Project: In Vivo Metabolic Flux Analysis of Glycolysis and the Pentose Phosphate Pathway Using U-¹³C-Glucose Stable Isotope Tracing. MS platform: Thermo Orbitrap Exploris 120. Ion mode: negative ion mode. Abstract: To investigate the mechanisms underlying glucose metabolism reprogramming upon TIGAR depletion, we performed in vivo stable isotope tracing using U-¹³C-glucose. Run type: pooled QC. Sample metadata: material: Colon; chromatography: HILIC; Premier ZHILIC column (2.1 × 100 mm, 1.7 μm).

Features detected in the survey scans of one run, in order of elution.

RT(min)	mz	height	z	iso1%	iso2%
3.30	836.009	2.2e5	1	81	-
3.31	132.900	5.9e5	-	-	-
3.31	361.091	4.1e5	-	-	-
3.31	197.958	3.8e5	-	-	-
3.31	216.965	2.9e5	-	-	-
3.31	154.947	4.3e5	-	-	-
3.31	218.103	2.8e5	-	-	-
3.32	198.954	1.3e6	-	-	-
3.32	142.973	3.5e5	-	-	-
3.33	838.006	2.9e5	-	-	-
3.33	116.035	6.8e5	-	-	-
3.34	128.035	2.1e6	1	13	7
3.34	96.970	8.0e5	-	-	-
3.34	338.989	3.5e5	1	16	-
3.34	70.946	3.1e5	-	-	-
3.35	146.046	1.8e6	1	7	-
3.35	158.939	8.7e5	-	-	-
3.35	132.900	6.7e5	-	-	-
3.35	74.025	6.2e5	-	-	-
3.35	330.919	3.3e5	-	-	-
3.35	302.055	1.1e6	1	9	5
3.35	257.925	3.3e5	-	-	-
3.36	275.935	6.8e5	-	-	-
3.36	277.931	4.7e5	-	-	-
3.36	176.859	2.6e5	-	-	-
3.36	258.921	1.1e6	-	-	-
3.36	144.870	8.0e5	-	-	-
3.36	78.959	6.1e5	-	-	-
3.36	297.045	3.1e5	-	-	-
3.36	278.928	2.9e5	-	-	-
3.36	259.921	2.1e5	-	-	-
3.37	306.077	1.5e6	1	12	6
3.37	312.908	1.1e6	1	20	35
3.37	132.886	9.7e5	-	-	-
3.37	241.001	4.5e5	-	-	-
3.37	283.030	3.3e5	-	-	-
3.37	191.020	1.2e6	-	-	-
3.37	146.867	8.8e5	-	-	-
3.37	96.922	6.0e5	-	-	-
3.37	343.051	4.5e5	-	-	-
3.37	148.864	3.4e5	-	-	-
3.37	131.890	3.0e5	-	-	-
3.37	73.029	2.6e5	-	-	-
3.37	294.993	2.2e5	-	-	-
3.38	129.019	1.6e6	1	8	-
3.38	173.009	1.5e6	1	9	-
3.38	182.930	1.3e6	1	15	-
3.38	149.046	1.0e6	1	8	-
3.38	208.935	9.3e5	-	-	-
3.38	142.999	9.2e5	1	8	-
3.38	111.009	5.5e5	-	-	-
3.38	179.056	5.5e5	-	-	-
3.38	85.029	4.5e5	-	-	-
3.38	336.898	4.3e5	1	23	-
3.38	300.968	4.1e5	-	-	-
3.38	108.902	3.9e5	-	-	-
3.38	208.986	3.8e5	-	-	-
3.38	202.803	3.5e5	-	-	-
3.38	210.932	3.4e5	-	-	-
3.38	286.912	2.8e5	-	-	-
3.38	233.924	2.5e5	-	-	-
3.38	172.958	2.4e5	-	-	-
3.38	236.799	2.1e5	-	-	-
3.38	234.921	2.1e5	-	-	-
3.38	232.925	2.1e6	-	-	-
3.38	402.117	1.9e6	1	19	34
3.38	116.929	1.7e6	-	-	-
3.38	195.906	7.9e5	-	-	-
3.38	200.806	7.6e5	-	-	-
3.38	198.809	7.0e5	-	-	-
3.38	166.984	6.7e5	-	-	-
3.38	196.028	6.5e5	-	-	-
3.38	173.057	5.9e5	-	-	-
3.38	170.830	5.8e5	-	-	-
3.38	71.014	5.7e5	-	-	-
3.38	244.094	4.9e5	-	-	-
3.38	101.024	4.6e5	-	-	-
3.38	159.905	4.4e5	-	-	-
3.38	272.883	4.0e5	-	-	-
3.38	147.030	3.4e5	-	-	-
3.38	182.862	3.4e5	-	-	-
3.38	208.845	3.1e5	-	-	-
3.38	115.004	3.1e5	-	-	-
3.38	465.103	2.9e5	-	-	-
3.38	180.856	2.8e5	-	-	-
3.38	411.127	2.7e5	-	-	-
3.38	221.067	2.3e5	-	-	-
3.38	192.911	2.2e5	-	-	-
3.38	176.895	2.2e5	-	-	-
3.38	325.081	2.1e5	-	-	-
3.38	354.876	2.1e5	-	-	-
3.38	504.264	2.1e5	-	-	-
3.39	129.019	1.6e6	1	8	-
3.39	82.954	7.5e5	-	-	-
3.39	189.861	6.2e5	-	-	-
3.39	268.801	5.9e5	-	-	-
3.39	144.866	5.4e5	-	-	-
3.39	133.014	4.6e5	-	-	-
3.39	231.099	4.6e5	-	-	-
3.39	284.775	4.4e5	-	-	-
3.39	293.176	4.1e5	1	17	-
3.39	210.842	3.9e5	-	-	-
3.39	146.863	3.8e5	-	-	-
3.39	112.988	3.8e5	-	-	-
3.39	266.804	3.7e5	-	-	-
3.39	102.056	3.7e5	-	-	-
3.39	270.798	3.6e5	-	-	-
3.39	152.884	3.2e5	-	-	-
3.39	191.859	2.8e5	-	-	-
3.39	150.887	2.8e5	-	-	-
3.39	286.772	2.4e5	-	-	-
3.39	319.080	2.3e5	-	-	-
3.39	246.026	2.3e5	-	-	-
3.39	145.866	2.2e5	-	-	-
3.39	282.778	2.2e5	-	-	-
3.39	143.869	2.1e5	-	-	-
3.39	182.930	1.6e6	1	13	44
3.39	99.009	1.2e6	-	-	-
3.39	170.833	1.2e6	-	-	-
3.39	132.900	1.0e6	-	-	-
3.39	172.830	6.6e5	1	13	42
3.39	98.949	2.7e5	-	-	-
3.39	226.012	2.3e5	-	-	-
3.39	84.951	2.2e5	-	-	-
3.40	128.035	1.5e6	-	-	-
3.40	208.845	2.2e5	-	-	-
3.40	209.949	1.1e6	1	11	18
3.40	119.947	6.2e5	-	-	-
3.40	177.903	3.7e5	-	-	-
3.40	92.928	1.4e6	-	-	-
3.40	146.966	3.7e5	-	-	-
3.40	190.859	2.3e5	-	-	-
3.41	121.944	3.0e5	-	-	-
3.41	257.819	2.0e5	-	-	-
3.42	146.966	8.0e5	-	-	-
3.42	119.947	7.9e5	-	-	-
3.42	116.972	2.7e5	-	-	-
3.43	217.003	7.4e5	-	-	-
3.43	201.025	5.1e5	1	15	-
3.43	234.976	3.5e5	-	-	-
3.44	116.972	3.8e5	-	-	-
3.44	108.902	2.1e5	-	-	-
3.44	135.921	2.1e5	-	-	-
3.45	154.947	4.1e5	-	-	-
3.45	172.958	3.0e5	-	-	-
3.45	85.004	6.0e5	-	-	-
3.45	132.946	5.2e5	-	-	-
3.45	159.965	3.7e5	-	-	-
3.45	185.022	1.5e6	1	4	-
3.45	221.031	1.0e6	-	-	-
3.45	208.119	4.3e5	-	-	-
3.45	112.052	4.0e5	1	8	-
3.45	119.017	3.5e5	-	-	-
3.45	134.047	3.4e5	1	8	-
3.45	130.087	2.2e5	-	-	-
3.45	113.024	2.2e5	-	-	-
3.45	112.986	2.0e5	-	-	-
3.46	158.989	1.0e6	-	-	-
3.46	235.974	5.3e5	-	-	-
3.46	102.056	2.5e5	-	-	-
3.47	336.971	1.1e6	-	-	-
3.47	728.879	3.8e5	-	-	-
3.48	71.875	5.8e5	-	-	-
3.48	158.995	5.9e5	-	-	-
3.48	590.832	3.4e5	-	-	-
3.48	632.900	2.4e5	-	-	-
3.48	622.832	2.2e5	-	-	-
3.49	356.941	7.1e5	-	-	-
3.49	980.742	5.5e5	1	34	91
3.49	506.888	4.4e5	-	-	-
3.49	328.901	4.4e5	-	-	-
3.49	1039.785	4.0e5	-	-	-
3.49	426.877	3.3e5	-	-	-
3.49	651.876	2.6e5	-	-	-
3.49	1041.784	2.6e5	-	-	-
3.49	624.829	2.1e5	-	-	-
3.49	454.917	1.3e6	-	-	-
3.49	846.826	1.1e6	1	23	19
3.49	71.875	1.0e6	-	-	-
3.49	588.834	7.2e5	-	-	-
3.49	82.762	5.9e5	-	-	-
3.49	408.911	4.6e5	-	-	-
3.49	72.098	4.4e5	-	-	-
3.49	142.975	3.6e5	-	-	-
3.49	82.984	2.7e5	-	-	-
3.49	632.860	2.7e5	-	-	-
3.49	687.814	2.2e5	-	-	-
3.49	330.898	2.2e5	-	-	-
3.50	748.849	1.4e6	1	16	18
3.50	552.894	1.0e6	1	15	-
3.50	784.788	9.7e5	1	18	-
3.50	201.071	5.7e5	1	17	-
3.50	524.854	2.4e5	-	-	-
3.50	883.768	2.2e5	-	-	-
3.50	436.906	2.1e5	-	-	-
3.50	202.079	2.0e6	1	16	-
3.50	1038.783	1.2e6	-	-	-
3.50	944.803	7.2e5	1	27	17
3.50	1042.781	3.3e5	-	-	-
3.50	93.648	3.0e5	-	-	-
3.51	1040.782	8.6e5	-	-	-
3.51	534.883	2.1e5	-	-	-
3.51	786.786	6.3e5	1	22	-
3.51	884.763	6.0e5	1	21	-
3.51	338.929	3.1e5	-	-	-
3.51	730.877	2.2e5	-	-	-
3.51	918.760	2.1e5	-	-	-
3.52	203.087	1.1e6	-	-	-
3.52	882.765	7.5e5	-	-	-
3.52	826.856	2.9e5	-	-	-
3.52	310.934	4.3e5	-	-	-
3.53	436.946	2.0e5	-	-	-
3.54	630.902	5.5e5	-	-	-
3.54	532.925	5.0e5	-	-	-
3.54	604.865	3.0e5	-	-	-
3.54	686.811	9.4e5	-	-	-
3.54	112.052	4.4e5	-	-	-
3.54	158.995	4.3e5	-	-	-
3.54	238.994	6.5e5	-	-	-
3.55	434.948	8.6e5	-	-	-
3.55	688.809	4.8e5	-	-	-
3.57	159.965	3.3e5	-	-	-
3.57	223.082	2.8e5	1	14	-
3.58	112.052	4.6e5	-	-	-
3.58	195.044	3.9e5	-	-	-
3.58	418.067	3.2e5	1	16	53
3.58	116.072	2.1e5	-	-	-
3.59	419.064	1.3e6	1	14	3
3.59	119.017	3.7e5	1	8	-
3.59	88.040	4.4e5	-	-	-
3.59	201.026	4.0e5	-	-	-
3.59	205.072	3.7e5	1	10	-
3.60	115.051	3.6e5	-	-	-
3.60	85.029	3.0e5	-	-	-
3.60	221.031	1.2e6	1	7	17
3.60	235.974	5.3e5	-	-	-
3.60	208.119	5.2e5	1	10	-
3.60	151.018	2.0e5	-	-	-
3.61	242.044	5.3e5	-	-	-
3.62	134.047	3.4e5	-	-	-
3.62	768.814	2.1e5	-	-	-
3.63	159.965	4.5e5	-	-	-
3.63	670.837	2.6e5	1	14	-
3.63	201.124	2.3e5	1	14	-
3.66	141.017	1.8e6	-	-	-
3.67	87.009	2.3e5	-	-	-
3.68	173.057	5.0e5	1	9	-
3.69	242.044	6.7e5	1	8	-
3.69	85.004	5.6e5	-	-	-
3.69	232.925	2.0e5	-	-	-
3.69	89.024	1.9e6	-	-	-
3.70	141.017	1.7e6	-	-	-
3.71	154.947	7.2e5	-	-	-
3.71	172.958	5.1e5	-	-	-
3.72	166.029	1.0e6	1	3	-
3.72	173.009	5.7e5	-	-	-
3.72	180.059	5.2e5	-	-	-
3.72	194.906	2.2e5	-	-	-
3.72	129.019	9.9e5	1	6	-
3.72	87.009	5.1e5	-	-	-
3.72	196.994	2.4e5	-	-	-
3.73	105.019	1.9e6	-	-	-
3.73	350.109	1.3e6	1	13	2
3.73	191.020	3.8e5	-	-	-
3.73	101.024	2.5e5	-	-	-
3.73	103.004	1.1e6	-	-	-
3.73	142.999	8.2e5	1	9	-
3.73	173.009	6.2e5	-	-	-
3.73	99.009	4.6e5	-	-	-
3.73	220.119	2.5e5	-	-	-
3.73	199.001	2.1e5	-	-	-
3.74	146.082	9.2e5	1	7	-
3.74	75.009	6.3e5	-	-	-
3.74	163.025	5.8e5	1	9	8
3.74	172.958	4.8e5	-	-	-
3.74	134.047	2.4e5	-	-	-
3.75	191.020	3.7e5	-	-	-
3.75	143.035	3.3e5	-	-	-
3.75	209.155	3.1e5	-	-	-
3.75	161.046	8.5e5	1	7	-
3.76	130.051	8.8e5	-	-	-
3.77	141.017	1.8e6	-	-	-
3.77	300.040	6.8e5	-	-	-
3.77	159.965	2.3e5	-	-	-
3.77	116.929	6.5e5	-	-	-
3.78	130.051	1.3e6	1	7	-
3.78	173.093	9.4e5	-	-	-
3.78	212.054	2.1e5	-	-	-
3.79	116.929	7.2e5	-	-	-
3.79	165.005	2.5e5	-	-	-
3.79	129.019	6.9e5	-	-	-
3.79	194.906	4.5e5	-	-	-
3.79	191.020	3.8e5	-	-	-
3.79	166.013	3.1e5	-	-	-
3.80	145.014	1.2e6	-	-	-
3.80	173.093	1.0e6	1	9	-
3.80	105.019	6.1e5	-	-	-
3.80	224.959	3.7e5	-	-	-
3.80	221.984	3.5e5	-	-	-
3.80	206.010	2.5e5	-	-	-
3.80	208.985	6.2e5	-	-	-
3.80	71.014	3.6e5	-	-	-
3.80	226.996	2.9e5	1	11	36
3.80	326.053	2.1e5	-	-	-
3.81	596.945	5.5e5	-	-	-
3.81	112.052	5.2e5	-	-	-
3.81	449.948	4.1e5	-	-	-
3.81	612.919	4.0e5	-	-	-
3.81	149.046	2.4e5	-	-	-
3.81	580.971	2.1e5	-	-	-
3.82	335.049	1.7e6	1	13	-
3.82	134.895	1.3e6	-	-	-
3.82	202.079	8.4e5	-	-	-
3.82	115.004	6.4e5	-	-	-
3.82	574.963	6.1e5	-	-	-
3.82	824.992	4.1e5	-	-	-
3.82	558.989	3.9e5	-	-	-
3.82	433.974	3.8e5	-	-	-
3.82	245.013	2.7e5	-	-	-
3.82	809.019	2.2e5	-	-	-
3.82	537.007	1.1e6	1	11	22
3.82	787.037	7.0e5	1	17	38
3.82	411.993	6.5e5	-	-	-
3.82	168.018	6.0e5	-	-	-
3.82	912.051	3.8e5	1	29	48
3.82	248.936	1.3e6	-	-	-
3.82	662.022	3.7e5	-	-	-
3.82	261.979	3.4e5	-	-	-
3.82	267.946	3.1e5	-	-	-
3.82	135.895	2.3e5	-	-	-
3.82	96.020	2.2e5	-	-	-
3.83	226.929	6.1e5	-	-	-
3.83	136.892	5.8e5	-	-	-
3.84	166.018	1.5e6	-	-	-
3.84	103.004	9.5e5	-	-	-
3.84	999.109	5.4e5	1	38	37
3.84	268.094	2.4e5	-	-	-
3.84	874.095	1.5e6	1	30	45
3.84	332.045	3.4e5	-	-	-
3.85	624.066	1.7e6	1	15	23
3.85	180.059	1.0e6	-	-	-
3.85	880.150	9.9e5	-	-	-
3.85	886.205	6.1e5	-	-	-
3.85	81.953	5.3e5	-	-	-
3.85	106.981	5.2e5	-	-	-
3.85	87.009	3.3e5	-	-	-
3.85	150.023	2.2e5	-	-	-
3.86	630.121	1.7e6	1	15	19
3.86	755.135	1.1e6	1	27	24
3.86	380.092	5.7e5	-	-	-
3.86	205.922	5.3e5	-	-	-
3.86	111.009	4.5e5	-	-	-
3.86	163.061	2.5e5	-	-	-
3.86	125.005	1.2e6	-	-	-
3.86	306.077	2.4e5	-	-	-
3.86	505.106	1.4e6	-	-	-
3.86	163.025	5.8e5	-	-	-
3.86	229.987	4.8e5	-	-	-
3.86	80.965	4.5e5	-	-	-
3.86	636.176	4.5e5	-	-	-
3.86	1005.164	3.4e5	-	-	-
3.86	223.933	3.1e5	-	-	-
3.86	882.147	2.7e5	-	-	-
3.86	892.260	2.1e5	-	-	-
3.87	191.020	1.4e6	1	15	-
3.87	115.004	1.1e6	-	-	-
3.87	133.014	8.1e5	-	-	-
3.87	147.030	3.9e5	-	-	-
3.87	761.190	3.7e5	-	-	-
3.87	185.013	3.6e5	-	-	-
3.87	143.035	3.4e5	-	-	-
3.87	135.030	1.7e6	1	8	-
3.87	112.052	1.6e6	-	-	-
3.87	71.014	9.9e5	-	-	-
3.87	75.009	8.0e5	-	-	-
3.87	244.939	6.1e5	-	-	-
3.87	209.030	5.0e5	-	-	-
3.87	72.993	5.0e5	-	-	-
3.87	101.024	3.5e5	-	-	-
3.87	511.161	2.7e5	-	-	-
3.88	119.976	9.7e5	-	-	-
3.88	521.033	7.7e5	-	-	-
3.88	396.019	6.3e5	-	-	-
3.88	771.062	4.1e5	-	-	-
3.88	652.103	2.4e5	-	-	-
3.88	159.077	2.1e5	-	-	-
3.88	89.024	1.9e6	-	-	-
3.88	129.019	6.4e5	-	-	-
3.88	211.039	3.1e5	-	-	-
3.88	646.047	2.3e5	-	-	-
3.89	212.065	9.1e5	-	-	-
3.89	466.124	4.7e5	-	-	-
3.89	364.092	3.4e5	-	-	-
3.89	507.150	2.2e5	-	-	-
3.89	112.052	1.7e6	-	-	-
3.90	481.046	1.4e6	-	-	-
3.90	563.049	1.2e6	-	-	-
3.90	399.043	1.1e6	-	-	-
3.90	605.071	6.7e5	-	-	-
3.90	435.010	4.2e5	-	-	-
